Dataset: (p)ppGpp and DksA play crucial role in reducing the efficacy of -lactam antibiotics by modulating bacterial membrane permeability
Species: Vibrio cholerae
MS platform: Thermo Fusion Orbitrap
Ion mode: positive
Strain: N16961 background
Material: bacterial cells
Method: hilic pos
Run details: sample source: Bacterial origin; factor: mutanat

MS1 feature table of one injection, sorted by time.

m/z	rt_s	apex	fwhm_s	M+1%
356.352	1181	6.5e4	16	26
367.238	1181	6.2e4	11	21
384.347	1181	5.6e4	16	22
251.981	1181	4.4e4	16	-
394.308	1181	4.1e4	14	23
429.240	1181	3.9e4	12	34
409.272	1181	3.6e4	14	-
422.303	1181	2.6e4	18	-
253.979	1181	2.1e4	14	-
191.104	1181	1.6e4	41	-
425.305	1181	1.2e4	12	-
176.093	1181	1.1e4	39	-
148.025	1181	9.2e3	9	-
303.289	1181	8.7e3	9	-
354.337	1181	7.1e3	9	-
212.852	1181	5.6e3	9	-
412.390	1181	5.5e3	11	-
388.342	1183	3.7e4	16	-
414.406	1183	3.6e4	16	22
125.107	1183	3.4e4	14	-
442.400	1183	1.9e4	21	-
170.154	1183	9.5e3	25	-
416.374	1183	7.4e3	16	-
366.731	1183	6.8e3	69	-
215.125	1183	5.5e3	12	-
111.067	1183	5.2e3	12	-
174.160	1185	3.6e4	149	-
235.123	1185	1.1e4	7	-
269.099	1185	1.0e4	23	-
203.086	1185	9.2e3	83	-
449.338	1185	8.4e3	16	-
122.097	1185	7.9e3	16	-
224.107	1185	7.7e3	12	-
399.347	1185	7.3e3	21	-
137.046	1185	6.6e3	60	-
136.076	1185	5.9e3	23	-
164.136	1185	5.2e3	25	-
101.096	1185	5.1e3	55	-
569.364	1186	1.4e4	16	-
444.405	1186	1.4e4	27	34
